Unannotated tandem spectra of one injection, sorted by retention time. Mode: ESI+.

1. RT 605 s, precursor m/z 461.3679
205.0822:207 206.1162:150 222.1933:56 223.1403:999 400.3752:65 401.3432:186 428.3849:256 429.3442:709 442.3849:108 443.3556:162

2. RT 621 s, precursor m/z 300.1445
195.1517:37 211.2456:36 215.1183:36 222.2280:47 225.1240:37 240.0950:72 242.1546:36 254.2482:49 282.3287:289 283.2510:999

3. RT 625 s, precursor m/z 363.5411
90.1261:999 150.1223:298 229.2011:226 307.1311:663 346.4096:478 346.6819:309

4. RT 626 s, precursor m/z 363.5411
99.1349:339 123.1516:206 195.2387:349 247.1089:999 265.1172:240 303.3490:392 305.2750:278 307.2448:932 319.2139:263 321.1881:191

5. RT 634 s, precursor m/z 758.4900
374.2631:180 503.2284:183 505.3552:999 699.0217:219 700.0077:404 700.8689:217 701.7177:130 702.4998:200 740.6660:256 741.6179:158

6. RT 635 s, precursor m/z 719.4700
645.2548:57 646.3042:163 663.2847:107 702.3234:999

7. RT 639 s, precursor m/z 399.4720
199.0781:187 255.2747:120 267.2065:94 299.1801:999 311.3564:746 339.2956:73 343.2393:70 353.2956:75 381.2546:318 382.2725:73

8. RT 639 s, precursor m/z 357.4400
356.3511:7 356.4341:137 357.1465:15 357.4398:999

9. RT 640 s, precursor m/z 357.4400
209.1922:147 224.9784:140 269.1334:174 283.1313:185 297.3217:191 311.1707:290 321.2458:239 325.3525:223 339.2548:999 340.2134:209

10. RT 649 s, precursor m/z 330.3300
312.3415:999 313.3453:718

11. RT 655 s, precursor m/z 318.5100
92.1287:76 95.1774:999 255.3059:153

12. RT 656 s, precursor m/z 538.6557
131.1120:36 132.0960:450 132.1182:264 146.1117:549 206.1552:999 238.1816:113

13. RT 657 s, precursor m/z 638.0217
203.2125:97 330.2458:289 331.2483:142 393.0875:329 464.8552:95 496.0858:93 525.1830:411 526.1829:287 581.2417:968 582.2473:999

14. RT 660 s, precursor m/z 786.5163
468.3388:613 502.3123:383 533.3427:968 701.4141:488 727.5978:368 728.5019:597 730.4863:423 751.3974:521 768.6187:999 769.6462:852

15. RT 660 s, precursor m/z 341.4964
183.1336:143 193.1886:135 209.1597:396 237.1510:128 253.1959:197 267.1395:178 281.2910:238 295.2780:132 305.2961:155 323.2061:999

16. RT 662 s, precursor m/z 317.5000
101.0936:413 108.1382:391 153.1501:500 158.0784:400 191.1914:646 201.2290:527 206.2103:599 213.1140:999 261.1063:841 299.2590:463

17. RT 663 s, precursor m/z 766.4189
133.0870:52 184.0736:261 247.2059:43 291.2309:59 330.1054:35 370.1762:40 547.2604:28 548.2621:41 681.4424:25 766.4251:999

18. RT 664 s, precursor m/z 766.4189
184.1452:78 447.2872:90 548.3474:235 681.3671:120 705.6277:86 706.5493:109 708.1768:73 710.4802:84 748.7141:160 749.5628:999

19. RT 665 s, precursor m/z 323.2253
209.1909:99 223.1850:70 235.2308:130 249.2794:77 263.2276:276 265.1099:152 277.2780:156 287.2315:133 305.2022:999 306.0144:79

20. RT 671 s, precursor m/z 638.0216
133.0865:162 177.1128:73 311.2933:88 337.0254:101 391.2608:60 393.0881:263 525.1791:319 526.1852:156 581.2430:999 582.2462:539

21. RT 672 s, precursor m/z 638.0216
525.2891:39 553.2872:57 578.4017:85 581.2576:999 582.2864:797 593.7344:39 619.5851:43 620.5995:100 629.1874:406 630.0845:82

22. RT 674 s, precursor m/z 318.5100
97.1350:250 255.1298:905 255.7933:585 271.7536:999 286.1549:234 301.2603:301 316.3364:303

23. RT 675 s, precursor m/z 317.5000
107.0857:138 109.1469:143 110.1304:722 111.1296:999 124.0773:189 126.1596:409 142.1541:213 158.1723:218 281.2059:88 299.2088:154

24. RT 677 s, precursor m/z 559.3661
357.2582:161 371.3097:147 474.2023:184 499.2593:268 501.2738:472 503.2993:780 515.4260:204 540.5913:361 541.4455:999 542.2687:783

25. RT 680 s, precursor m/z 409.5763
109.1042:999 376.7813:343 391.4598:113

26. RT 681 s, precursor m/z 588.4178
305.1847:302 501.2069:364 502.9127:611 529.1450:286 530.2953:369 552.3751:311 553.4278:410 569.5339:473 570.4631:999 571.3462:913

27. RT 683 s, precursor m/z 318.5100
96.1183:92 97.1350:82 111.1395:999 125.1663:91 157.0042:97 222.9441:172 259.0813:71 301.1447:121

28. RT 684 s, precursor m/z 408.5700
108.1306:446 109.1099:999 347.6574:52 377.1830:74

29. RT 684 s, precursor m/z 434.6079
134.1339:999

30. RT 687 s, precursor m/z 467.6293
95.0852:737 109.1014:488 163.1120:999 220.0978:617 237.2028:354 306.1097:562 314.0309:364 379.1126:380 407.1895:458 449.1729:375

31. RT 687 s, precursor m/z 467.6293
163.1462:223 306.2169:999 365.3185:201 403.2703:201 407.3680:467 408.3866:375 409.2011:197 449.2714:726 450.4001:589 451.4389:426

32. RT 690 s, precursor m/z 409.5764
98.0966:32 109.1020:999 110.1053:215 138.1287:41 153.1389:38 154.1423:31 369.1416:43

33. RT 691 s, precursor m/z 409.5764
109.0954:999 110.0934:188 322.9798:46 351.3011:35 376.9530:78 391.7012:76 393.2511:74

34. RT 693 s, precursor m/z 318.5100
99.0706:71 108.1366:116 111.1174:999 122.1191:54 157.1532:124 185.0652:68 203.0464:66 204.1466:56 299.9216:116 301.1522:295

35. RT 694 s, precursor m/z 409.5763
108.1159:74 109.1013:999 138.1021:184 297.2174:58 349.3484:363 351.1653:119 373.3143:62 376.7354:190 391.3076:438 392.3113:107

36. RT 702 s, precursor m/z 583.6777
219.1898:391 493.5466:209 499.1042:179 523.3384:346 524.5952:412 525.5096:999 526.1481:158 547.1016:315 553.2623:172 565.2508:501

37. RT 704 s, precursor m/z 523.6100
163.1494:38 164.1539:38 205.1508:154 206.1306:185 207.1173:40 223.1979:219 224.1363:417 490.6549:316 491.5503:999 505.5916:228

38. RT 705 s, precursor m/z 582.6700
353.1382:133 455.2728:208 497.0733:218 523.3428:335 524.6481:999 526.0877:205 538.4353:125 547.2812:295 564.5065:303 565.4448:612

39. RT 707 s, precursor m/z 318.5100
99.1203:280 138.1779:173 157.1978:925 189.1623:149 243.2539:249 259.2127:206 283.3271:173 286.2929:229 300.3420:653 301.2417:999

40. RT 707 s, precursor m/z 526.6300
163.1170:179 164.1232:645 165.1273:464 205.1053:343 206.1110:984 207.1158:999 208.1200:371 224.1445:297 225.1487:500 226.1521:296

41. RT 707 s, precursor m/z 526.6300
205.1197:179 206.1004:484 207.1361:494 208.1305:203 224.1422:647 225.1504:999 226.1484:451 464.6653:321 506.6531:606 507.6596:952

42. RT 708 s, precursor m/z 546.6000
529.3021:999

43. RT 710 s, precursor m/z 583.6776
371.2519:148 455.2523:127 483.2119:117 521.4698:100 524.3959:147 525.6368:999 526.5618:421 551.4570:98 566.3966:189 567.5480:716

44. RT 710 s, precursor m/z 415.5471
115.0889:999

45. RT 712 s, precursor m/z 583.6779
219.1104:401 438.0873:154 499.0884:164 506.4829:179 523.1616:469 524.5350:181 525.4836:999 539.2093:196 565.0499:221 566.3447:216

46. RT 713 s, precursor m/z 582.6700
453.2207:189 497.1412:402 522.1753:409 523.2446:308 524.5452:380 525.1887:211 526.1656:538 547.4086:229 564.3640:672 565.4272:999

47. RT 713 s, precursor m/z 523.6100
163.1171:453 164.1233:597 191.1121:62 204.0994:94 205.1056:765 206.1117:999 207.1179:209 223.1385:244 224.1447:528 505.6041:56

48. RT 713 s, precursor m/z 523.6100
163.1056:34 164.0809:34 205.1328:153 206.1155:159 207.0826:44 223.1354:190 224.1475:416 462.6838:123 491.5933:999

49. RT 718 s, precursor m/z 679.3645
403.3854:104 549.3693:86 559.2492:76 605.3259:83 619.3204:130 621.3691:227 634.9258:92 660.7834:76 661.5775:624 662.4980:999

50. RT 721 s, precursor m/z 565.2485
215.1213:46 241.1629:41 271.1800:110 279.0863:53 335.1708:203 453.0917:69 509.1804:999 565.2552:69

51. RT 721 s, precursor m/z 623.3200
147.1171:26 148.1202:14 244.9980:21 295.1101:11 377.0927:16 378.0952:20 433.1547:97 434.1582:191 435.1606:119 623.3172:999

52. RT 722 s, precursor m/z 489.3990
162.1109:202 163.0951:48 163.1171:619 191.1121:76 204.0995:62 205.1055:999 206.1116:919 223.1384:622 428.3721:54 429.3784:186

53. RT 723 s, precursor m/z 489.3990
205.0955:255 206.0891:220 222.1916:86 223.1124:999 428.4198:86 429.3759:208 456.3354:304 457.3333:811 470.4020:141 471.3877:185

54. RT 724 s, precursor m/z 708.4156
408.1307:296 546.9272:166 612.4391:174 621.3611:999 623.2072:353 626.4160:233 663.3397:188 675.8176:162 690.6382:196 691.5745:488

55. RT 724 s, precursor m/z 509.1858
223.0253:122 237.0825:30 238.0601:31 279.0777:83 397.0271:41 453.0721:999 460.1106:197

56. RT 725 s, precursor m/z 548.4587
249.0833:230 355.3356:306 378.0309:287 488.1585:329 489.4874:279 491.6697:285 495.4190:332 512.8735:281 530.4149:839 531.3730:999

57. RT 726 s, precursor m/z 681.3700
227.1261:31 437.3222:58 561.4658:32 596.2118:55 621.3163:363 622.3745:999 623.3757:50 663.4419:101 673.0961:171

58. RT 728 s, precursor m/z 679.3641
241.2800:245 273.8549:454 331.2715:248 471.1353:420 533.1206:414 574.5462:241 605.2709:478 618.2828:370 619.6470:283 662.6130:999

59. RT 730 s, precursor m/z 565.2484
215.1152:40 241.2110:48 271.2055:113 279.1090:50 335.1591:188 453.1256:83 509.1858:999

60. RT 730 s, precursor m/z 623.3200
147.1179:15 271.2071:15 378.0957:15 433.1553:43 434.1582:117 435.1602:115 510.1832:16 511.1912:26 567.2580:14 623.3174:999

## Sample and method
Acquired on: LTQ Velos ETD
Study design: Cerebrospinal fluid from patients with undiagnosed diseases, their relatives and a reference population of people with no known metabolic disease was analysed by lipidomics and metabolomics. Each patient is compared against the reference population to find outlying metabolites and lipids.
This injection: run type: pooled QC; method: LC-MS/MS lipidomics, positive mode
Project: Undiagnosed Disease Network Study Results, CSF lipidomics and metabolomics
